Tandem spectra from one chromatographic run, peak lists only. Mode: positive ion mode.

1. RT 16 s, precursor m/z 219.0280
strong (>30%): 219.0288
medium (5-30%): 104.1067 149.9935 151.9526 159.0497 177.0616 202.0623
weak (<5%): 87.9751 129.1010 130.0842 134.0299 136.0499 150.0121 160.0217 168.0628 190.0534 203.0361

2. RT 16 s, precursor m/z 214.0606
strong (>30%): 214.0610
weak (<5%): 90.0540 132.0041 156.0752 188.0430 196.0053

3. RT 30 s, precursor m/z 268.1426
strong (>30%): 137.0469
medium (5-30%): 110.0713 132.1025 138.0496

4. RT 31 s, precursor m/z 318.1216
strong (>30%): 137.0472 182.0831
medium (5-30%): 86.0974 119.0341 119.0492 120.0831 126.0537 132.1030 136.0788 143.1171 147.0787 147.1098 154.0855 155.1188 165.0571 171.1164 183.0853 185.1305 189.1229 250.1070 316.1371 316.1704

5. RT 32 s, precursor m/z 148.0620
strong (>30%): 84.0446 84.0793 130.0514 130.0873 148.0636
medium (5-30%): 88.0377 91.0551 102.0528 102.0924 103.0540 119.0483 129.1009 131.0510 133.0087 133.0317
weak (<5%): 85.0815 104.0601 107.0512 114.0540 120.0842 121.0622 132.0533

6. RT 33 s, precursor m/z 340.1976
strong (>30%): 132.1029
medium (5-30%): 86.0970 129.1017 133.1057 136.0772 176.1140 208.0759 221.8994 227.1062 254.1236 302.1514 326.1288 338.1852
weak (<5%): 87.0986 130.0893 148.0697 159.0757 166.0863 188.0511 193.0955 196.0532 247.2171

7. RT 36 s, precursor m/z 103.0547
strong (>30%): 103.0532
medium (5-30%): 102.0440 102.0547 102.0757 102.0921

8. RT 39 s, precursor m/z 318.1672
strong (>30%): 86.0947 188.0692 316.1411 318.1647
medium (5-30%): 84.0785 113.0376 130.0704 137.0458 141.1029 143.1178 147.1150 154.0808 157.1367 170.0545 171.1169 186.0939 188.1214 201.0956 216.1476 226.1381 254.9704 265.2870

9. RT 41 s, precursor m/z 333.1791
strong (>30%): 120.0810 166.0880
medium (5-30%): 121.0838 167.0910 173.1315 331.2657
weak (<5%): 86.0939 129.1043 147.0746 199.1457 201.0929 216.0721 217.0893 234.2296 333.1772

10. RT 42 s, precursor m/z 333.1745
strong (>30%): 120.0816 166.0889
medium (5-30%): 120.0603 133.0588 149.0621 159.1123 167.0874 171.0797 173.1305 187.1101 199.1510 201.1320 217.0861 331.1588 331.1974 331.2579
weak (<5%): 123.1248 157.1340 198.1395 216.0933 313.2793 315.1646

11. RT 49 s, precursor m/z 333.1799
strong (>30%): 120.0814 166.0882
medium (5-30%): 86.0949 121.0851 167.0923 173.1318 201.1239 217.0827 331.1945 331.2251 331.2634
weak (<5%): 116.0697 130.0507 131.0499 147.0740 148.0628 149.0599 157.1332 193.0955 216.0972 313.2805 316.1494

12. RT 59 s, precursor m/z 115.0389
strong (>30%): 115.0383
medium (5-30%): 84.0805 96.0809 97.0260 97.9887

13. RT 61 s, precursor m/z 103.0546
strong (>30%): 103.0545
medium (5-30%): 77.0381

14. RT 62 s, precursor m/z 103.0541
strong (>30%): 103.0549
weak (<5%): 84.9539

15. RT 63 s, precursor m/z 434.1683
strong (>30%): 137.0469
medium (5-30%): 269.0899 434.1662
weak (<5%): 120.0816 270.0957

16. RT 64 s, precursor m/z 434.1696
strong (>30%): 137.0471
medium (5-30%): 138.0503 269.0894 434.1689

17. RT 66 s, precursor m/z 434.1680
strong (>30%): 137.0469
medium (5-30%): 138.0482 166.0924 269.0886 434.1631
weak (<5%): 270.0939 432.2110 432.2824

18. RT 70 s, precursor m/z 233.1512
strong (>30%): 120.0782 130.0860 141.1051 156.1051 157.9944 161.0867 162.0105 164.9906 172.0942 184.9911 186.1313 187.0861 188.1551 189.1260 190.9633 199.0964 203.1012 209.0365 216.1458 217.0914 217.9666 223.1094

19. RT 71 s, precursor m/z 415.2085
strong (>30%): 137.0478 204.0865 250.1300
medium (5-30%): 120.0816 126.0547 127.0631 138.0563 144.0677 156.0798 166.0847 178.0550 186.0775 205.0874 240.1019 241.0592 246.1836 251.1297 304.0930 348.0432 369.1204 387.1286 397.1652

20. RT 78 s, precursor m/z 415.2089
strong (>30%): 126.0563 137.0462 186.0763 204.0892 250.1304
medium (5-30%): 103.0464 120.0796 138.0540 144.0648 192.1159 205.0893 212.1866 232.1363 248.1597 251.1351 253.0982 256.0998 263.0675 267.0612 272.1101 351.1601 371.2127

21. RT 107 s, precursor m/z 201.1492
strong (>30%): 86.0962 175.1218 201.1499
medium (5-30%): 87.0982 110.0758 116.0739 120.0800 125.0854 131.0651 132.1057 138.0541 140.1097 156.0891 156.1124 158.0933 176.9859 179.1307 183.1154 185.1108 191.1220
weak (<5%): 128.0677 190.0150

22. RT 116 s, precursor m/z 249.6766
strong (>30%): 86.0963 175.1208 199.1823 227.1767
medium (5-30%): 87.0992 116.0749 200.1866 228.1821 232.0992 248.1155
weak (<5%): 110.0715 120.0827 130.0961 140.0872 159.0930 176.1231 185.1040 194.1306 202.0751 237.1408

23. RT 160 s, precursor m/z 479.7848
strong (>30%): 185.1667 213.1620 479.7845
medium (5-30%): 86.0964 120.0821 129.1034 136.0751 147.1147 159.0789 229.1205 300.1579 333.2179 447.2575 477.2718
weak (<5%): 130.0875 169.1381 186.1693 215.1405 246.1858 328.1910 478.2410 478.2708

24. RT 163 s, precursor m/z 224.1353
strong (>30%): 120.0845 124.0771 224.1339
medium (5-30%): 85.0635 86.0939 110.0537 116.0719 125.0835 126.0925 139.0907 146.0971 161.0117 170.0798 179.1497 180.0866 181.0627 193.1198 201.1310 204.1183 206.1226 208.0886 215.1305

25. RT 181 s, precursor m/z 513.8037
strong (>30%): 86.0957 110.0734 117.0738 143.1198 169.0991 171.1154 183.1514 215.1387 229.1535 286.1463 442.2770 443.2847 486.2565 511.2729 511.3102 511.6146 511.7875 512.2587 513.8093
medium (5-30%): 159.1073 169.1340 213.1266

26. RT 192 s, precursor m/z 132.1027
strong (>30%): 86.0956 132.1035

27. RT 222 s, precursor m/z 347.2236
strong (>30%): 86.0950 173.1367 254.2045 271.2085 329.2105 330.2170 345.1936 347.2242
medium (5-30%): 122.1078 133.1038 145.1048 147.1235 159.1194 163.0779 199.1478 239.1812 253.1980 255.2127 282.1237 283.2123 328.1139 329.1717

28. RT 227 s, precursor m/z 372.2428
strong (>30%): 372.2426
medium (5-30%): 123.0825 144.0851 147.1197 157.1013 166.0839 185.1353 189.0641 193.1245 201.1338 211.1528 215.1246 225.1227 259.1234 274.8981 299.1966 341.1937 352.1775 353.2428 354.1718 354.2565 355.1764

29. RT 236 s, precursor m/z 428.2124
strong (>30%): 146.0280 428.2160
medium (5-30%): 144.0774 147.0315 156.0773 159.0905 166.0854 174.1323 175.1167 204.0979 211.1449 215.1385 288.1400 289.1810 301.1600 329.1192 337.1931 371.2171 395.2233 405.1699 425.2094 426.2116

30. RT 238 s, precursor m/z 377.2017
strong (>30%): 99.0804 151.1119 179.1464 277.2200 295.2282
medium (5-30%): 132.1021 135.1195 143.0878 147.1174 161.1347 163.1124 173.0891 189.1173 209.1203 259.1304 278.2213 284.1289 315.1960 341.1921 359.1865 363.1661 375.1975

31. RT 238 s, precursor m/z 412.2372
strong (>30%): 277.2171 279.2331 295.2308
medium (5-30%): 84.0804 116.0665 120.0841 149.0752 149.1331 171.1179 172.0774 179.1416 189.1137 214.1154 232.1228 259.2068 267.1679 275.1205 290.1023 333.2096 360.2008 410.1618 410.2140

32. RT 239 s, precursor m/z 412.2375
strong (>30%): 86.0969 125.0963 189.1148 277.2176 279.2353 295.2311
medium (5-30%): 105.0711 132.0847 133.1037 137.0979 147.1168 151.1118 184.0933 225.1237 278.2256 280.2371 293.2148 294.2085 394.2333 398.2220 410.2177 410.2940

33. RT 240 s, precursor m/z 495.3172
strong (>30%): 184.0758 213.1266
medium (5-30%): 86.0960 120.0884 125.0026 126.0228 184.1364 214.1289 312.1937 380.2601 462.2719 480.2773 495.3118
weak (<5%): 116.0704 149.1320 157.1030 159.0952 185.0836 319.2415 441.2188 481.2816 492.3587

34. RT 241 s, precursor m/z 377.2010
strong (>30%): 245.1412 277.2189 295.2285 375.2121
medium (5-30%): 109.0655 151.1145 179.1416 180.1473 207.1370 209.1144 229.1691 246.1454 296.1801 296.2382 321.2190 339.2320 340.2360 343.2327 357.1843 357.2397 361.1902 375.2587

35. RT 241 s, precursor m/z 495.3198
strong (>30%): 184.0766 213.1248
medium (5-30%): 86.0958 120.0836 129.1012 184.1338 197.1334 214.1306 312.1913 462.2691 479.3080 480.2830 493.2438 495.3224
weak (<5%): 84.0804 87.0984 149.0997 159.0923 185.1342 213.0780 295.2094 493.2865

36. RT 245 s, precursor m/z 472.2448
strong (>30%): 180.1040 347.1619 451.1677 472.2484
medium (5-30%): 86.0955 116.0741 168.0659 171.0819 181.1021 267.1447 273.1153 303.1736 304.1769 345.1493 351.1913 369.1931 433.1586 452.1650 453.2534 470.1980 470.2401 470.2677

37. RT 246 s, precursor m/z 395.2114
strong (>30%): 125.0972 189.1161 277.2198 295.2292
medium (5-30%): 81.0715 97.0989 99.0805 105.0703 131.0867 133.0685 144.0983 149.1326 160.1138 171.1056 179.1451 241.1962 259.2081 278.2209 285.2212 381.2505 393.2262 393.2567

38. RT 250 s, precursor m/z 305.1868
strong (>30%): 180.1036
medium (5-30%): 120.0771 181.1070 285.2430
weak (<5%): 136.0742 247.1457 303.1784

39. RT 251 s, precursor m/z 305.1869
strong (>30%): 180.1031
medium (5-30%): 87.0992 97.0634 122.0620 147.1211 176.0726 181.1049 232.1306 262.7696 289.1913 289.2300 290.2126
weak (<5%): 112.1163 123.0992 144.0817 155.0924 165.1342 166.0591 219.2132 240.1818 263.1568 301.1530

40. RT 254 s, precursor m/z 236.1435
strong (>30%): 136.0525 142.1231 172.0848 236.1429
medium (5-30%): 96.0217 109.0991 111.0820 115.0353 125.1057 137.0550 143.1348 153.0569 154.0728 158.1001 159.1162 163.0803 165.0674 167.0895 180.0832 187.1138 219.1386 227.1181

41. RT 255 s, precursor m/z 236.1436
strong (>30%): 236.1441
medium (5-30%): 89.0581 119.0230 136.0544 138.0520 142.1233 147.0626 161.0946 172.0820 173.1329 177.1283 179.1093 189.1626 191.1084 193.0332 194.0783 199.1533 202.1406 203.0836 211.1136
weak (<5%): 117.0692 124.1138

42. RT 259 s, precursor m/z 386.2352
strong (>30%): 353.2493 371.2600
medium (5-30%): 119.0848 121.1021 133.1016 145.1019 157.1029 159.1174 169.1021 183.1194 185.1340 197.1344 211.1510 215.1404 252.1900 253.2012 270.2029 335.2370 343.2623 351.2318 354.2532 369.2552

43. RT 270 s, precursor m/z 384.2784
strong (>30%): 384.2786
medium (5-30%): 141.0982 147.1185 159.1155 165.0924 165.1305 179.1083 205.1606 223.1712 285.1862 309.1681 309.1898 333.2127 339.2107 347.2045 348.1937 351.2339 365.3047 367.2112 369.2428 382.1989 382.2404

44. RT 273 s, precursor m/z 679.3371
strong (>30%): 192.1042 204.1056 301.1579 389.1732 679.3303
medium (5-30%): 86.0973 248.0939 264.0900 291.1792 317.1878 327.1721 343.1659 357.1850 367.1705 390.1790 411.1607 429.1654 430.1688 492.2485 536.2394 554.2501 677.3090

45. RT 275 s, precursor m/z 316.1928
strong (>30%): 316.1935
medium (5-30%): 211.1168 214.1244 256.1354
weak (<5%): 105.0126 171.1198 178.0871 182.0960 184.1273 199.1347 200.1079 215.1362 217.1275 227.1262 239.1680 245.1567 255.1196 269.1407 279.1620 279.2231 296.2329 307.1731

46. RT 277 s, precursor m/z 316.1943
strong (>30%): 316.1925
medium (5-30%): 86.1000 88.0407 146.1088 182.0942 184.1371 186.0932 201.1450 202.1239 211.1169 214.1243 230.1356 257.1159 268.1870 281.1760 289.1533 296.2312 299.1415 299.2077 314.1813 314.2108 314.2361

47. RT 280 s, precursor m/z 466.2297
strong (>30%): 155.0743 173.0797 259.1185 363.1670 449.2119 464.2966
medium (5-30%): 76.0400 137.1001 139.0500 156.0737 177.1297 201.1645 213.1270 288.1968 301.1556 355.2630 367.2089 389.2655 452.2073 463.2821 464.3424 466.2279

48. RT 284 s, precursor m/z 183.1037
strong (>30%): 127.0394 183.1056
medium (5-30%): 128.0411
weak (<5%): 119.0883 141.0658 141.9626 151.1486 177.9863

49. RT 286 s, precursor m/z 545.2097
strong (>30%): 355.2593 411.2249 429.2280 429.3028 543.3228 545.2097
medium (5-30%): 129.1044 163.0786 299.1713 303.1872 373.2506 373.2822 393.2118 394.2442 411.2935 413.2655 430.2468 441.2320 509.1810 527.2045 542.2818 543.2267

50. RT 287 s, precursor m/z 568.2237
strong (>30%): 411.2217 429.2325 527.1972 545.2111
medium (5-30%): 150.0605 299.1385 355.2662 393.2115 412.2303 430.2339 447.2436 465.2477 491.1820 509.1848 528.2074 546.2123 547.2070 565.3540 566.3203 566.3880
weak (<5%): 380.2331 448.2469

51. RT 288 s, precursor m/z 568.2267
strong (>30%): 411.2187 429.2351 447.2458 527.2014 545.2072
medium (5-30%): 147.1198 355.2679 373.2738 393.2129 394.2137 412.2180 430.2318 448.2495 465.2541 469.2902 487.2995 509.1855 528.1995 546.2122 547.2061 565.3257 566.3667

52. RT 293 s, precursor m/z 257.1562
strong (>30%): 85.0288 88.0385 155.1003 162.1178 169.1129 203.1833 211.1366 239.1524 244.1249
medium (5-30%): 106.0038 110.9960 144.1025 144.1299 148.1244 162.0673 168.0633 170.0648 171.1176 181.1494 197.1503 212.1153 224.1169

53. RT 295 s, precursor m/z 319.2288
strong (>30%): 91.0543 115.0533 131.0867 189.1237 213.1634 228.2327 275.1946 276.2050 301.2168 302.2229 319.2332
medium (5-30%): 109.0641 119.0849 126.0358 145.1048 157.1042 170.1037 283.1978 283.2242 301.1862 317.1992 317.2209

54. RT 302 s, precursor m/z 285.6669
strong (>30%): 215.1233 224.1287 233.1330 242.1388 251.1396 260.1481 272.1582
medium (5-30%): 85.0676 131.0736 145.1043 149.1353 156.0850 206.1172 225.1223 245.1112 249.1624 251.8546 253.1474 254.1165 254.1450 262.8431 263.1479

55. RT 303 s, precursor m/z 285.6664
strong (>30%): 215.1227 224.1269 233.1349 242.1393 251.1423 260.1467 263.1532 272.1578
medium (5-30%): 109.1024 133.1036 145.1057 161.1348 191.1098 197.1192 217.0766 225.1323 233.0826 239.1803 251.1122 251.8845 269.1554 274.1597

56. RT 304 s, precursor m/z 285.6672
strong (>30%): 215.1227 224.1268 233.1317 242.1362 260.1494 263.1592 272.1570 274.1597
medium (5-30%): 92.9865 115.0538 175.0273 183.0823 191.1164 196.1154 196.1335 197.0988 206.1196 209.1181 237.1664 251.1313 272.0803 284.0971

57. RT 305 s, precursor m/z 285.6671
strong (>30%): 206.1178 215.1198 224.1266 225.1301 233.1338 242.1368 251.1394 254.1478 260.1493 272.1599
medium (5-30%): 131.0869 147.1117 167.0391 178.0860 187.1058 191.1055 201.1661 210.1318 216.1315 234.1381 263.1532 274.1601

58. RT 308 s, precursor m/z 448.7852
strong (>30%): 159.1211 199.1501 355.2691 373.2767 381.2069 401.2512 410.2631 414.2980 429.2379 437.2772 446.3029 446.3503 447.2425 447.2810
medium (5-30%): 81.0696 109.1008 173.1339 273.2227 297.1891 392.2482 411.2229 419.2624

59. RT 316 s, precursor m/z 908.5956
strong (>30%): 464.2845 500.3044
medium (5-30%): 339.2705 465.2865 466.2822 482.2937 483.2984 501.3082
weak (<5%): 126.0231 208.0647 215.1812 229.1608 321.2572 502.3039

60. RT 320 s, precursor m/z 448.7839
strong (>30%): 428.2688 429.2318 437.2747 446.2784 446.7834 447.2431
medium (5-30%): 133.0706 135.1178 139.0519 159.1182 173.1355 191.1080 213.1681 355.2619 356.2704 373.2755 410.2069 410.2557 411.2234 419.2664 428.7653 430.2347

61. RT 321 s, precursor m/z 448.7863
strong (>30%): 133.1040 173.1361 355.2655 429.2315 446.2805 446.7842 447.2497
medium (5-30%): 131.0923 135.1190 137.0511 139.0527 159.1170 183.1170 219.1416 356.2755 392.2505 411.2253 419.2672 419.7602 430.2459 437.2722 437.7696

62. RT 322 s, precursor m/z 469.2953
strong (>30%): 355.2671 437.2772 446.2813 446.7821 447.2431
medium (5-30%): 95.0882 135.1169 159.1159 410.2561 419.2729 429.2310 430.2356 431.2720 437.7763 448.2423 448.7853 449.2808 457.7859 458.2993 465.2554
weak (<5%): 161.1369 412.2249

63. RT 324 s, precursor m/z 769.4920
strong (>30%): 279.2340
medium (5-30%): 123.1179 209.1551 280.2371 353.2487 355.2651 373.2754 374.2793 391.2829 407.2817
weak (<5%): 95.0853 137.1326 261.2187 279.1906 356.2686

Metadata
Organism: Mus musculus
Instrument: maXis
Preparation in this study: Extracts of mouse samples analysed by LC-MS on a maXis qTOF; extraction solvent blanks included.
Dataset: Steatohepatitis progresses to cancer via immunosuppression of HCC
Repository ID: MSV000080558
